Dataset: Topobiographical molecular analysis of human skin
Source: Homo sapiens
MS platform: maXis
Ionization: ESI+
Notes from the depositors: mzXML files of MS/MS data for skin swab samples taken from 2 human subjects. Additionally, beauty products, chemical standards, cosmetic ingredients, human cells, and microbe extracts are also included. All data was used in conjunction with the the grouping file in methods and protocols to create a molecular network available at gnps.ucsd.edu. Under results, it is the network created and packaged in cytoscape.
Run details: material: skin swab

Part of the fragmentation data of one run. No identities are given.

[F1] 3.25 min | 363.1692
(217.109, 100); (173.081, 61); (163.073, 46); (345.153, 46); (164.076, 36); (326.229, 31); (251.203, 31); (105.034, 26); (235.112, 26); (309.210, 25); (361.169, 25); (155.067, 19); (205.121, 18); (149.066, 15); (347.163, 15); (124.858, 14); (161.083, 14); (170.091, 14)

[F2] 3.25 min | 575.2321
(365.135, 100); (366.136, 22); (233.077, 13); (381.040, 10); (234.082, 8); (373.105, 6); (331.711, 6); (360.670, 6); (367.136, 6); (419.143, 6); (545.292, 6); (571.775, 5); (349.129, 5); (356.085, 5); (162.996, 5); (183.137, 5); (398.174, 5); (540.012, 5)

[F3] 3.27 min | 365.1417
(251.126, 100); (309.169, 91); (193.069, 70); (232.118, 65); (257.081, 65); (185.145, 63); (200.114, 63); (217.091, 60); (163.072, 58); (185.116, 58); (271.133, 58); (152.914, 51); (164.125, 51); (193.091, 51); (214.064, 51); (228.202, 51); (277.178, 51); (301.170, 51)

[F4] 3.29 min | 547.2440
(547.236, 100); (337.101, 32); (477.164, 6); (150.058, 6); (196.794, 6); (179.076, 5); (265.169, 5); (410.670, 5); (425.133, 5); (481.989, 5); (121.044, 5); (135.082, 5); (161.005, 5); (220.120, 5); (248.066, 5); (367.172, 5); (405.172, 5); (412.134, 5)

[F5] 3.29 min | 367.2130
(365.136, 100); (251.127, 12); (365.192, 9); (309.165, 5); (119.092, 4); (365.233, 3); (353.198, 3); (299.148, 3); (267.151, 3); (319.250, 3); (349.189, 3); (250.946, 3); (281.115, 3); (284.170, 3); (128.070, 3); (214.923, 3); (300.184, 3); (109.074, 3)

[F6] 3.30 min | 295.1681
(277.154, 100); (278.159, 33); (279.164, 11); (259.148, 7); (155.072, 6); (207.128, 6); (225.107, 6); (111.077, 5); (223.142, 5); (109.064, 5); (123.087, 5); (276.854, 5); (121.038, 5); (145.101, 5); (198.195, 5); (249.220, 5); (260.163, 5); (277.056, 5)

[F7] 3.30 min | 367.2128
(365.135, 100); (367.209, 36); (365.197, 10); (309.166, 8); (251.125, 6); (225.109, 5); (182.084, 4); (243.226, 4); (205.084, 4); (196.101, 3); (207.093, 3); (310.169, 3); (333.224, 3); (185.121, 3); (189.089, 3); (252.115, 3); (318.653, 3); (357.712, 3)

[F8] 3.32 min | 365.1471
(243.098, 100); (309.174, 100); (363.186, 76); (355.688, 54); (234.112, 53); (309.204, 47); (163.073, 46); (184.145, 46); (349.186, 43); (362.659, 40); (251.125, 38); (330.203, 38); (129.047, 37); (251.075, 37); (311.141, 37); (357.810, 37); (184.110, 35); (212.134, 35)

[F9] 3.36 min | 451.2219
(217.107, 100); (433.205, 60); (173.079, 28); (261.131, 24); (389.175, 20); (111.045, 19); (155.071, 17); (327.150, 14); (323.170, 14); (127.076, 11); (345.155, 11); (434.207, 11); (113.060, 10); (174.084, 10); (346.156, 9); (235.116, 8); (218.112, 7); (449.205, 7)

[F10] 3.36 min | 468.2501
(433.204, 100); (217.107, 96); (173.081, 30); (261.131, 26); (111.044, 23); (345.154, 22); (434.206, 21); (323.170, 19); (389.179, 17); (235.117, 17); (155.070, 13); (451.215, 13); (262.130, 10); (327.145, 9); (218.109, 9); (324.168, 7); (110.073, 6); (112.047, 6)

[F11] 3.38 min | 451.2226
(217.106, 100); (433.207, 68); (173.081, 30); (111.043, 24); (434.208, 23); (155.070, 22); (218.107, 19); (261.133, 13); (389.184, 11); (235.116, 8); (174.081, 7); (327.138, 7); (390.179, 7); (449.246, 7); (156.075, 6); (262.132, 6); (323.172, 6); (345.153, 5)

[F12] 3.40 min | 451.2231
(217.107, 100); (433.206, 73); (173.080, 41); (155.070, 19); (218.109, 19); (261.133, 17); (434.213, 16); (111.044, 16); (323.168, 12); (345.153, 11); (389.176, 8); (127.074, 7); (235.118, 6); (174.083, 5); (137.060, 4); (113.060, 4); (219.114, 4); (129.053, 4)

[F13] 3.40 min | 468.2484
(217.107, 100); (433.205, 95); (434.209, 41); (173.081, 30); (155.070, 29); (235.116, 27); (451.214, 25); (323.169, 25); (111.044, 18); (389.180, 18); (261.133, 16); (345.152, 13); (218.109, 12); (127.073, 8); (390.183, 7); (324.173, 6); (435.211, 6); (174.082, 6)

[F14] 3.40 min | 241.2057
(241.202, 100); (201.111, 24); (239.094, 15); (123.119, 10); (125.063, 8); (209.150, 8); (151.112, 7); (183.052, 7); (223.090, 7); (222.155, 6); (223.201, 6); (231.134, 6); (238.121, 6); (239.132, 6); (160.020, 6); (161.136, 6); (162.069, 6); (167.148, 6)

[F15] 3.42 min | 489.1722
(145.016, 100); (361.115, 58); (255.051, 46); (163.029, 44); (273.068, 41); (251.078, 38); (181.039, 36); (424.141, 29); (151.009, 26); (471.927, 26); (177.109, 25); (201.086, 25); (388.701, 25); (451.197, 25); (161.012, 24); (138.915, 23); (166.996, 23); (287.129, 22)

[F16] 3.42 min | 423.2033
(223.094, 100); (224.097, 17); (421.200, 8); (225.107, 8); (179.113, 6); (265.144, 6); (304.125, 6); (233.158, 5); (334.183, 5); (122.032, 5); (249.113, 5); (248.126, 5); (265.103, 5); (311.173, 5); (374.124, 5); (113.117, 5); (187.115, 5); (212.099, 5)

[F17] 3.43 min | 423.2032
(223.094, 100); (224.097, 17); (225.110, 11); (100.116, 7); (229.080, 7); (131.989, 6); (210.068, 6); (279.112, 6); (421.189, 6); (121.044, 5); (252.088, 5); (198.116, 5); (177.133, 5); (208.044, 5); (245.140, 5); (287.158, 5); (311.113, 5); (151.983, 5)

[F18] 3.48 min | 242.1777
(242.174, 100); (103.075, 11); (155.104, 9); (199.077, 9); (104.027, 8); (138.054, 8); (151.002, 8); (142.009, 8); (200.074, 8); (214.172, 8); (203.078, 7); (135.075, 7); (146.100, 7); (201.110, 7); (205.081, 7); (209.026, 7); (105.033, 6); (111.043, 6)

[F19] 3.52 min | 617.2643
(617.255, 100); (337.102, 15); (285.167, 13); (365.134, 12); (615.248, 11); (550.981, 11); (419.481, 10); (184.108, 9); (143.108, 9); (323.198, 9); (517.223, 9); (474.765, 9); (603.206, 9); (245.072, 8); (319.097, 8); (352.724, 8); (175.083, 8); (574.098, 8)

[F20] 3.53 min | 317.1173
(149.060, 100); (105.034, 29); (150.062, 10); (291.033, 10); (233.076, 8); (286.123, 8); (308.111, 8); (156.120, 8); (213.149, 7); (215.098, 7); (295.213, 7); (98.926, 7); (107.048, 7); (182.999, 7); (282.236, 7); (314.179, 7); (132.087, 6); (267.050, 6)

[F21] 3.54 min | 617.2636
(617.256, 100); (614.243, 14); (615.258, 10); (405.196, 8); (615.746, 8); (479.295, 8); (614.746, 7); (141.094, 6); (305.179, 6); (320.157, 6); (508.573, 6); (108.057, 5); (117.069, 5); (183.000, 5); (283.166, 5); (223.127, 5); (253.102, 5); (284.169, 5)

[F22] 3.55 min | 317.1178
(149.060, 100); (106.035, 21); (231.017, 15); (260.102, 15); (121.072, 13); (107.050, 12); (281.185, 11); (181.122, 10); (115.043, 10); (170.997, 10); (138.026, 10); (309.687, 10); (135.022, 9); (177.007, 9); (189.001, 9); (220.078, 9); (249.901, 9); (315.158, 9)

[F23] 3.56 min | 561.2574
(365.136, 100); (295.199, 95); (507.511, 71); (247.168, 68); (303.050, 68); (349.192, 68); (350.129, 68); (417.179, 68); (469.167, 68); (441.255, 66); (337.177, 63); (357.091, 63); (509.986, 63); (161.098, 61); (239.987, 61); (476.773, 61); (482.120, 61); (484.222, 61)

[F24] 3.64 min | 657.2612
(181.050, 100); (343.104, 28); (297.144, 23); (241.069, 15); (344.103, 13); (316.166, 12); (337.100, 10); (158.069, 9); (573.884, 9); (627.109, 9); (283.085, 9); (504.603, 9); (637.529, 9); (142.023, 9); (184.108, 9); (521.796, 9); (583.316, 9); (199.070, 8)

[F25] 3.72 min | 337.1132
(335.183, 100); (277.099, 64); (317.175, 39); (238.907, 37); (141.115, 36); (334.176, 36); (150.104, 35); (155.080, 35); (284.147, 35); (309.194, 35); (130.061, 33); (191.060, 33); (316.159, 33); (335.270, 32); (149.025, 31); (147.074, 29); (155.998, 29); (164.105, 29)

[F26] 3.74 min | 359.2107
(163.075, 100); (105.034, 45); (106.039, 12); (129.095, 12); (307.198, 11); (325.224, 11); (236.063, 10); (239.125, 10); (220.143, 10); (357.140, 10); (137.060, 9); (156.973, 9); (309.128, 9); (148.966, 9); (157.103, 9); (259.087, 9); (135.043, 8); (211.173, 8)

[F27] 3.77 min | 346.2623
(311.223, 100); (211.167, 56); (293.213, 46); (312.229, 33); (310.235, 32); (163.074, 31); (164.079, 29); (105.033, 18); (105.070, 18); (97.064, 17); (117.073, 15); (329.134, 13); (275.197, 13); (328.246, 13); (297.167, 12); (159.115, 11); (256.043, 11); (260.286, 11)

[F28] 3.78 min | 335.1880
(335.184, 100); (149.058, 47); (150.064, 24); (254.074, 16); (103.060, 15); (333.094, 15); (333.173, 15); (210.160, 14); (332.248, 14); (123.043, 14); (182.103, 14); (222.079, 14); (176.068, 13); (203.070, 13); (222.104, 13); (224.076, 13); (312.201, 13); (314.130, 13)

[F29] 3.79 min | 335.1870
(150.060, 100); (234.106, 76); (333.102, 60); (132.090, 56); (137.023, 49); (167.029, 49); (188.974, 47); (314.803, 47); (333.163, 47); (139.049, 44); (149.056, 44); (183.105, 44); (123.076, 42); (127.065, 42); (149.134, 42); (261.137, 42); (222.083, 40); (311.186, 29)

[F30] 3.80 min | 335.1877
(149.062, 100); (333.163, 54); (333.196, 53); (175.117, 37); (133.099, 34); (333.089, 34); (223.086, 31); (251.122, 31); (97.064, 29); (176.116, 28); (281.085, 27); (311.191, 27); (319.115, 27); (173.144, 26); (177.077, 26); (248.107, 26); (266.108, 26); (322.116, 26)

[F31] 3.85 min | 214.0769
(105.034, 100); (195.101, 61); (196.110, 56); (106.037, 33); (123.043, 33); (176.169, 25); (96.048, 21); (151.075, 20); (184.118, 19); (171.062, 18); (199.133, 18); (155.038, 17); (177.091, 17); (202.102, 17); (211.839, 17); (134.102, 16); (197.048, 16); (160.990, 16)

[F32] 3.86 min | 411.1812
(217.083, 100); (218.084, 23); (409.248, 9); (256.120, 8); (409.213, 8); (409.231, 8); (227.089, 7); (223.083, 7); (313.130, 7); (238.044, 7); (283.102, 7); (291.036, 7); (377.234, 7); (379.242, 7); (391.254, 7); (215.122, 6); (295.114, 6); (309.205, 6)

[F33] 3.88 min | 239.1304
(163.076, 100); (105.033, 66); (164.077, 16); (106.037, 4); (205.163, 3); (229.104, 3); (233.131, 3); (101.069, 3); (123.120, 3); (128.060, 3); (123.080, 3); (149.107, 3); (173.045, 3); (203.053, 3); (154.045, 2); (165.081, 2); (165.130, 2); (210.100, 2)

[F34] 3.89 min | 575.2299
(337.103, 100); (338.108, 24); (261.109, 23); (340.071, 9); (365.129, 8); (262.115, 8); (107.087, 7); (457.206, 7); (525.309, 7); (124.082, 6); (149.093, 6); (258.186, 6); (295.197, 6); (399.137, 6); (573.255, 6); (121.061, 6); (322.123, 6); (442.250, 6)

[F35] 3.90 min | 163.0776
(105.033, 100); (163.075, 38); (106.035, 13); (123.047, 5); (140.057, 5); (134.913, 4); (91.055, 4); (128.058, 4); (96.085, 4); (136.101, 4); (104.987, 4); (121.101, 4); (147.046, 4); (130.036, 4)

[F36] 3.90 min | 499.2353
(261.109, 100); (262.110, 33); (259.092, 13); (263.110, 5); (293.177, 5); (473.518, 4); (391.706, 4); (145.104, 4); (120.081, 4); (241.196, 4); (156.083, 4); (272.156, 4); (422.173, 4); (110.069, 3); (325.175, 3); (362.814, 3); (372.150, 3); (460.230, 3)

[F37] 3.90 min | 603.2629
(365.138, 100); (366.142, 42); (261.109, 31); (321.214, 15); (365.189, 13); (404.984, 9); (259.151, 9); (375.167, 9); (458.019, 9); (195.077, 8); (259.904, 8); (185.787, 8); (506.839, 8); (221.097, 7); (154.996, 7); (188.101, 7); (226.107, 7); (345.235, 7)

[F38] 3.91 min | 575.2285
(337.103, 100); (261.106, 22); (338.103, 21); (365.138, 15); (497.203, 8); (263.117, 8); (325.193, 8); (259.096, 8); (304.187, 7); (504.260, 7); (174.875, 7); (291.722, 7); (507.363, 7); (278.115, 6); (366.178, 6); (436.731, 6); (136.054, 6); (136.075, 6)

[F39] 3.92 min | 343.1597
(163.075, 100); (105.033, 35); (164.082, 15); (307.183, 9); (212.079, 8); (99.039, 7); (109.066, 7); (106.036, 7); (151.149, 7); (157.070, 7); (173.084, 7); (223.138, 7); (105.070, 6); (168.069, 6); (305.249, 6); (218.113, 6); (231.119, 6); (290.097, 6)

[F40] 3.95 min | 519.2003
(519.195, 100); (261.111, 12); (442.488, 12); (498.500, 12); (462.266, 10); (149.027, 9); (307.149, 9); (475.151, 9); (346.115, 8); (409.212, 8); (480.985, 8); (151.070, 7); (203.028, 7); (253.206, 7); (400.236, 7); (135.999, 7); (147.113, 7); (227.122, 7)

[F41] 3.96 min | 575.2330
(337.104, 100); (261.111, 54); (338.109, 22); (339.106, 14); (160.984, 13); (340.065, 11); (573.216, 8); (262.114, 8); (358.085, 8); (405.168, 7); (182.092, 7); (261.059, 7); (530.315, 6); (419.261, 6); (457.206, 6); (518.676, 6); (125.094, 6); (540.003, 6)

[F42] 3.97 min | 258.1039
(163.075, 100); (258.101, 70); (105.033, 57); (239.126, 35); (164.079, 22); (240.131, 14); (106.036, 9); (160.989, 8); (197.011, 7); (179.000, 5); (165.079, 4); (236.091, 3); (215.026, 3); (117.093, 3); (241.133, 2); (112.995, 2); (149.009, 2); (166.054, 2)

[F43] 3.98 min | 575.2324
(337.104, 100); (261.108, 42); (340.070, 28); (358.082, 26); (338.107, 20); (179.000, 12); (160.989, 11); (251.091, 8); (262.118, 8); (474.176, 6); (206.084, 5); (216.079, 5); (105.054, 5); (136.108, 5); (259.091, 5); (297.102, 5); (383.216, 5); (163.075, 5)

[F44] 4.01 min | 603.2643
(365.134, 100); (366.141, 27); (261.111, 25); (601.246, 24); (262.120, 8); (188.122, 4); (367.145, 4); (317.866, 4); (303.019, 4); (361.229, 4); (410.755, 4); (585.372, 4); (169.084, 4); (405.697, 4); (207.093, 3); (580.563, 3); (177.091, 3); (313.207, 3)

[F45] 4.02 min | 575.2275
(337.104, 100); (261.108, 46); (173.080, 15); (338.108, 14); (217.107, 14); (262.110, 13); (335.181, 11); (101.059, 10); (433.205, 10); (259.095, 9); (358.081, 8); (573.278, 8); (339.114, 7); (221.757, 6); (191.134, 6); (231.143, 6); (364.164, 6); (446.143, 6)

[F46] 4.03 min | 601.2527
(365.136, 100); (261.108, 26); (366.136, 19); (163.072, 9); (160.991, 6); (399.060, 6); (145.097, 6); (254.109, 5); (437.109, 5); (365.196, 5); (495.157, 5); (223.101, 5); (225.083, 5); (499.596, 5); (245.134, 4); (175.109, 4); (195.122, 4); (204.054, 4)

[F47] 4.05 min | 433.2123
(155.070, 100); (389.179, 38); (113.059, 32); (111.043, 19); (173.080, 19); (313.176, 15); (109.062, 14); (345.158, 14); (127.079, 14); (137.060, 13); (317.161, 12); (199.101, 12); (217.105, 12); (248.173, 12); (279.108, 12); (218.106, 11); (233.085, 11); (244.074, 11)

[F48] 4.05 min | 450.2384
(433.207, 100); (434.209, 18); (155.070, 15); (450.238, 8); (111.044, 7); (173.080, 5); (389.178, 5); (127.074, 4); (217.106, 4); (435.209, 4); (331.162, 3); (93.043, 3); (262.121, 3); (431.192, 3); (238.149, 3); (174.085, 3); (124.078, 3); (244.064, 3)

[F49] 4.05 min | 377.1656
(258.101, 100); (160.991, 11); (179.001, 8); (277.075, 8); (295.083, 7); (105.034, 4); (259.102, 4); (197.014, 3); (313.098, 3); (197.081, 3); (237.039, 3); (191.060, 3); (260.097, 2); (301.040, 2); (205.121, 2); (255.045, 2); (319.040, 2); (278.074, 2)

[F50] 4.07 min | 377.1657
(258.101, 100); (259.102, 12); (295.085, 9); (277.076, 5); (160.989, 5); (296.084, 3); (179.000, 3); (260.094, 3); (161.991, 3); (197.010, 3); (197.083, 2); (173.042, 2); (215.024, 2); (191.058, 2); (278.076, 2); (185.064, 2); (219.036, 2); (188.073, 2)

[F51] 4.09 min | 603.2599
(365.135, 100); (261.108, 31); (366.138, 27); (603.257, 8); (178.999, 7); (262.106, 6); (374.224, 6); (351.177, 5); (367.139, 5); (269.108, 4); (295.237, 4); (155.103, 4); (187.022, 4); (293.214, 4); (319.851, 4); (459.194, 4); (565.389, 4); (93.017, 4)

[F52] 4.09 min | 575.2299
(337.104, 100); (261.111, 72); (338.104, 32); (358.078, 17); (160.990, 15); (262.114, 11); (456.764, 8); (197.016, 8); (484.765, 8); (155.067, 8); (310.055, 8); (383.135, 8); (282.183, 7); (318.153, 7); (337.203, 7); (137.025, 7); (189.040, 7); (283.039, 7)

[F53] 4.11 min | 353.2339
(353.229, 100); (289.112, 20); (351.209, 15); (145.016, 8); (245.081, 7); (277.109, 5); (188.122, 5); (236.079, 5); (257.087, 5); (300.100, 5); (128.986, 5); (176.100, 5); (181.063, 5); (267.099, 5); (290.103, 5); (139.072, 4); (161.133, 4); (169.095, 4)

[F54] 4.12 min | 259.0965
(259.094, 100); (163.077, 6); (107.077, 5); (112.945, 5); (257.091, 4); (164.082, 4); (117.005, 4); (139.079, 4); (106.037, 4); (170.070, 4); (251.116, 4); (165.083, 3); (193.094, 3); (221.118, 3); (145.020, 3); (177.051, 3); (211.018, 3); (221.047, 3)

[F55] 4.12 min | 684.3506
(353.226, 100); (684.342, 89); (433.207, 77); (649.303, 76); (155.070, 70); (667.315, 61); (173.082, 58); (261.130, 55); (354.231, 49); (323.168, 43); (111.045, 42); (451.218, 36); (217.104, 34); (650.312, 32); (561.255, 29); (133.066, 26); (434.209, 24); (650.304, 24)

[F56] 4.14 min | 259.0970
(259.094, 100); (257.243, 9); (196.123, 8); (163.076, 8); (164.076, 7); (134.111, 7); (167.144, 7); (187.168, 6); (199.069, 6); (137.126, 6); (153.887, 6); (195.080, 6); (113.095, 6); (139.072, 6); (169.086, 6); (227.173, 6); (230.162, 6); (105.029, 6)

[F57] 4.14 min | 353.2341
(353.230, 100); (351.212, 31); (181.130, 12); (283.163, 11); (152.040, 11); (249.116, 11); (289.107, 10); (161.098, 10); (249.145, 10); (221.160, 10); (278.227, 10); (110.972, 9); (304.860, 9); (319.206, 9); (256.069, 9); (139.046, 8); (310.153, 8); (311.187, 8)

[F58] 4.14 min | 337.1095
(337.105, 100); (335.184, 10); (95.053, 7); (241.091, 7); (219.094, 6); (305.221, 6); (128.078, 5); (261.143, 5); (161.093, 5); (188.076, 5); (227.164, 5); (151.093, 5); (168.991, 5); (209.084, 5); (321.221, 5); (135.114, 5); (237.146, 5); (133.102, 4)

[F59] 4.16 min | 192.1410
(192.138, 100); (119.049, 36); (120.053, 4); (91.055, 3); (105.034, 3); (149.946, 2); (100.074, 2); (143.055, 2); (179.038, 2); (172.086, 2); (167.042, 2); (174.058, 2); (131.082, 2); (107.087, 2); (142.142, 2); (175.143, 2); (104.848, 2); (118.065, 2)

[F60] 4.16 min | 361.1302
(361.126, 100); (163.075, 67); (105.034, 26); (341.257, 7); (359.082, 7); (106.036, 7); (183.100, 6); (270.090, 6); (122.070, 6); (91.057, 6); (207.116, 5); (235.124, 5); (253.146, 5); (137.058, 5); (143.087, 5); (198.038, 5); (232.054, 5); (239.042, 5)

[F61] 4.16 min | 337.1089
(337.105, 100); (149.060, 15); (105.035, 9); (150.064, 8); (217.106, 8); (335.229, 8); (173.081, 7); (163.095, 6); (303.114, 6); (334.161, 5); (294.100, 5); (191.132, 5); (298.162, 5); (316.683, 5); (175.146, 4); (217.086, 4); (335.183, 4); (133.065, 4)

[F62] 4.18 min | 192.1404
(192.138, 100); (119.050, 32); (105.034, 10); (140.052, 4); (148.116, 4); (91.055, 4); (133.099, 4); (144.061, 4); (151.051, 4); (167.981, 4); (170.060, 4); (179.038, 4); (107.926, 4); (138.091, 4); (175.051, 4); (106.069, 3); (151.937, 3); (169.946, 3)

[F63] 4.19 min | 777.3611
(777.352, 100); (576.980, 14); (689.299, 14); (533.539, 13); (587.357, 13); (345.195, 12); (276.163, 11); (348.695, 11); (356.198, 11); (279.165, 11); (468.267, 11); (523.169, 11); (725.425, 11); (143.087, 11); (302.843, 11); (310.198, 11); (319.104, 11); (569.629, 11)

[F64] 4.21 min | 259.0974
(259.094, 100); (179.054, 2); (112.045, 2); (164.077, 2); (201.091, 2); (220.990, 2); (125.049, 2); (163.074, 2); (219.112, 2); (230.020, 2); (240.126, 2); (167.140, 2); (208.087, 2); (215.186, 2); (231.086, 2); (250.112, 2); (165.095, 1); (175.114, 1)

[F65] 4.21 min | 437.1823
(437.180, 100); (377.150, 58); (435.262, 20); (235.130, 15); (295.150, 14); (142.079, 11); (175.119, 11); (124.996, 10); (182.074, 10); (321.674, 10); (105.072, 9); (249.162, 9); (163.075, 9); (184.037, 9); (292.197, 9); (153.123, 8); (233.158, 8); (273.177, 8)

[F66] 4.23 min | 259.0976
(164.077, 100); (257.245, 70); (145.027, 44); (112.083, 39); (236.121, 38); (163.069, 37); (142.116, 34); (168.105, 34); (137.053, 32); (141.084, 32); (201.006, 32); (241.140, 32); (242.188, 32); (123.116, 31); (162.918, 31); (184.877, 31); (220.211, 31); (149.136, 30)

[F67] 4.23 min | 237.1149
(163.074, 100); (105.035, 42); (115.076, 23); (97.065, 11); (204.100, 9); (124.117, 8); (218.104, 8); (165.031, 7); (173.102, 7); (116.075, 7); (137.098, 7); (218.151, 7); (91.054, 6); (147.058, 6); (178.916, 6); (151.024, 6); (164.075, 6); (200.145, 6)

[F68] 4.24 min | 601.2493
(365.135, 100); (366.139, 35); (259.090, 15); (177.107, 12); (261.108, 12); (494.886, 11); (281.896, 10); (565.328, 10); (283.164, 9); (190.118, 9); (221.133, 9); (292.830, 9); (133.103, 9); (177.125, 9); (292.119, 8); (507.278, 8); (255.088, 8); (364.221, 8)

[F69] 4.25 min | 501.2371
(501.230, 100); (261.109, 55); (259.190, 13); (262.107, 10); (435.265, 8); (227.059, 8); (499.247, 8); (151.964, 7); (235.795, 7); (328.150, 7); (358.088, 7); (263.181, 7); (319.076, 7); (169.088, 7); (265.149, 6); (144.064, 6); (265.107, 6); (328.204, 6)

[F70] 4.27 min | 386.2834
(386.279, 100); (182.091, 18); (250.157, 15); (291.155, 11); (136.087, 11); (146.071, 11); (110.850, 8); (298.207, 7); (222.187, 7); (331.167, 7); (97.030, 7); (167.099, 7); (201.111, 7); (281.135, 7); (107.057, 6); (183.140, 6); (197.115, 6); (230.899, 6)

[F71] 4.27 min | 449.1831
(449.177, 100); (170.114, 9); (271.127, 7); (259.123, 7); (144.066, 6); (249.160, 6); (315.107, 6); (396.038, 6); (131.088, 6); (149.046, 6); (243.124, 6); (279.191, 6); (328.122, 6); (358.073, 6); (105.078, 5); (386.266, 5); (120.090, 5); (139.039, 5)

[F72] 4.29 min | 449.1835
(449.178, 100); (402.255, 5); (415.232, 5); (447.244, 4); (97.062, 4); (121.038, 4); (317.156, 4); (201.094, 3); (391.176, 3); (308.080, 3); (386.348, 3); (407.156, 3); (165.087, 3); (243.124, 3); (254.096, 3); (298.182, 3); (428.208, 3); (105.031, 3)

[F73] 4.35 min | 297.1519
(107.049, 100); (108.051, 13); (133.067, 11); (137.135, 8); (257.247, 8); (159.113, 7); (99.088, 7); (121.065, 7); (151.053, 7); (105.076, 6); (219.133, 6); (134.069, 6); (138.101, 6); (239.125, 6); (295.083, 6); (192.114, 6); (206.082, 6); (237.211, 6)

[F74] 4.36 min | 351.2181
(311.191, 100); (230.117, 91); (349.202, 91); (155.110, 74); (285.180, 74); (165.072, 68); (195.211, 68); (109.101, 65); (187.115, 65); (165.123, 62); (167.083, 62); (208.142, 62); (228.139, 62); (237.165, 62); (313.256, 62); (125.063, 59); (169.130, 59); (264.124, 59)
